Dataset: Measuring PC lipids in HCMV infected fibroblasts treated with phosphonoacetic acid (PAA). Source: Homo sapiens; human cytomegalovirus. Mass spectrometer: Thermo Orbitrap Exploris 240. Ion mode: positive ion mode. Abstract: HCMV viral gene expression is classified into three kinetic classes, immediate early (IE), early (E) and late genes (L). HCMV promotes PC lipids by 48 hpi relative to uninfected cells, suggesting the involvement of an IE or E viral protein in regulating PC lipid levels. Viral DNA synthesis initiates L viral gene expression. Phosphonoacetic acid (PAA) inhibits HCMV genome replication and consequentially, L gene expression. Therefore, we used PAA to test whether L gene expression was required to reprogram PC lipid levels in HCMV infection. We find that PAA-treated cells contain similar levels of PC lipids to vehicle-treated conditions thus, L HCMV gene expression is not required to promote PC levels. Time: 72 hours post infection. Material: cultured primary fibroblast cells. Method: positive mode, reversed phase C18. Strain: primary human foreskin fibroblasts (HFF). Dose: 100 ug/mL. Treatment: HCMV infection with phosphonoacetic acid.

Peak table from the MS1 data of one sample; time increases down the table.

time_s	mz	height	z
258	520.3399	1.8e5	1
258	524.2745	1.6e5	1
258	692.2280	9.4e4	1
261	546.2567	9.2e4	-
261	361.2738	8.1e4	-
262	311.1794	1.5e5	-
262	600.4678	9.9e4	-
263	300.0612	6.4e4	-
263	524.2981	7.3e4	-
264	360.3625	2.1e5	-
265	762.3068	7.1e4	1
266	228.2321	2.0e5	1
266	678.2125	1.5e5	1
266	374.2479	1.0e5	-
266	508.3394	9.7e4	-
266	337.1562	7.3e4	-
267	330.3366	1.2e5	-
267	644.4939	7.4e4	-
268	528.3084	2.8e5	1
268	416.2947	8.8e4	-
268	570.3551	8.5e4	-
269	328.3212	7.7e4	-
269	550.2901	7.0e4	-
270	299.0617	2.9e5	-
270	297.0460	1.1e5	-
270	798.2368	7.7e4	-
270	439.3822	6.1e4	-
272	313.1434	2.1e5	-
272	285.2423	1.8e5	-
272	326.2384	9.2e4	-
272	848.5157	8.3e4	-
272	402.3942	8.1e4	-
272	313.0773	7.7e4	-
273	546.3553	3.6e5	1
273	687.2014	9.1e4	-
273	784.2216	6.8e4	-
273	319.2266	6.7e4	-
274	505.3116	1.3e5	-
274	468.3893	1.1e5	-
274	399.2507	9.5e4	-
274	377.3261	9.3e4	-
274	654.2956	8.1e4	-
274	352.8975	6.3e4	-
275	325.2349	4.2e5	-
275	454.2927	3.5e5	1
275	518.3216	3.2e5	1
275	804.4895	6.5e4	-
275	249.1849	6.1e4	-
276	303.2529	8.4e4	-
276	273.2212	7.1e4	-
277	297.0824	2.9e5	-
277	394.3527	1.3e5	-
277	205.0859	1.3e5	-
277	476.2746	1.0e5	-
277	372.2167	8.2e4	-
277	298.0817	7.6e4	-
278	269.0994	2.2e5	-
278	339.2893	2.1e5	-
278	429.3186	1.7e5	-
278	424.3630	6.2e4	-
279	524.2724	1.7e5	-
279	221.1172	1.2e5	-
279	623.3167	8.3e4	-
279	321.2400	6.2e4	-
280	275.2580	4.8e5	-
280	504.3083	4.4e5	-
280	281.0510	2.7e5	-
280	491.3607	2.0e5	-
280	225.2093	7.2e4	-
280	760.4636	6.7e4	-
281	358.3678	9.5e4	-
281	952.5780	8.5e4	-
281	908.5519	7.7e4	-
281	548.2720	7.3e4	-
281	563.4050	6.8e4	-
281	892.5420	6.2e4	-
282	601.3345	8.0e4	-
283	583.3237	1.5e5	-
283	292.2846	9.6e4	-
283	680.3125	8.3e4	-
283	240.2322	6.3e4	-
283	430.3219	6.1e4	-
284	276.2614	1.2e5	-
284	303.2319	9.1e4	-
284	700.2535	8.3e4	-
284	476.3215	8.3e4	-
284	573.3580	7.7e4	-
284	445.1740	6.2e4	-
285	494.2263	8.5e4	-
285	552.3058	8.4e4	-
285	352.3209	7.0e4	-
286	530.3237	4.5e5	1
286	417.1426	2.2e5	-
286	572.3711	1.4e5	-
286	504.3527	1.3e5	-
287	355.0698	2.9e5	1
287	372.2896	1.2e5	-
287	490.3371	1.2e5	-
287	462.3062	1.0e5	-
287	306.3002	6.5e4	-
288	385.2926	2.5e5	1
288	526.3139	1.7e5	1
288	333.2997	7.9e4	-
288	431.2380	6.4e4	-
289	403.2326	2.1e5	-
289	285.2212	1.1e5	-
289	373.0979	8.8e4	-
289	684.3297	7.1e4	-
289	551.3455	6.3e4	-
290	600.2355	1.7e5	1
290	269.2475	1.6e5	1
290	548.2953	6.7e4	-
290	670.3134	6.1e4	-
290	363.3104	6.0e4	-
290	425.2145	1.4e5	-
290	350.3264	1.4e5	-
290	512.4154	1.2e5	-
290	392.3734	7.1e4	-
291	289.2737	1.5e5	-
291	348.2897	8.0e4	-
291	249.1849	7.2e4	-
291	644.4944	7.1e4	-
291	512.3707	6.4e4	-
292	339.2505	2.2e5	-
292	510.3551	1.9e5	-
292	312.0974	1.3e5	-
292	760.5797	8.8e4	-
292	295.1902	6.5e4	-
292	289.2099	6.5e4	-
293	237.0793	3.7e5	-
293	438.2978	3.7e5	1
293	360.1508	1.6e5	-
293	280.2634	1.6e5	-
293	864.5258	1.0e5	-
293	399.3255	9.2e4	-
293	506.3240	9.1e4	-
293	299.2579	8.8e4	-
293	746.5624	8.7e4	-
294	526.4311	1.8e5	-
294	313.0950	1.4e5	-
294	556.4416	1.1e5	-
294	716.5520	1.1e5	-
294	460.2795	7.8e4	-
294	263.2369	6.4e4	-
295	424.8966	1.1e5	-
295	672.5257	9.2e4	-
295	300.2897	8.0e4	-
295	514.3502	7.6e4	-
295	996.6043	7.4e4	-
295	511.3587	6.5e4	-
296	548.3706	1.5e5	-
296	556.3973	1.1e5	-
296	688.4289	7.7e4	-
296	315.2531	7.2e4	-
297	482.3604	4.8e5	1
297	411.3081	4.7e5	1
297	562.4017	2.6e5	-
297	628.4992	1.5e5	1
297	677.5378	6.3e4	-
297	237.2213	6.2e4	-
298	570.4571	1.6e5	1
298	387.3107	1.2e5	-
298	255.2318	1.1e5	-
298	311.2558	8.7e4	-
298	367.3765	7.5e4	-
298	406.3527	7.2e4	-
299	371.1013	3.4e5	1
299	367.3359	3.2e5	1
299	614.4835	1.2e5	1
299	658.5100	9.4e4	-
299	389.3262	8.8e4	-
299	536.3711	8.3e4	-
299	377.2664	8.1e4	-
299	248.0254	7.0e4	-
299	428.3369	6.3e4	-
299	283.2251	6.3e4	-
299	476.9063	6.0e4	-
300	305.2473	2.8e5	-
300	554.1756	2.0e5	1
300	604.5317	1.2e5	2
300	904.6929	8.3e4	-
300	820.4993	7.9e4	-
300	316.1413	7.5e4	-
301	427.3029	4.0e5	1
301	464.3135	2.4e5	1
301	480.3448	1.3e5	-
301	560.8713	8.3e4	-
301	548.3862	8.1e4	-
301	527.4346	7.9e4	-
301	288.9218	7.6e4	-
301	259.2419	7.2e4	-
301	376.3421	7.1e4	-
302	381.2976	4.0e5	1
302	511.5193	2.2e5	1
302	315.1379	2.0e5	-
302	584.4728	1.9e5	1
302	663.5221	8.9e4	-
302	226.1995	8.3e4	-
302	507.3868	7.8e4	-
302	424.3634	7.4e4	-
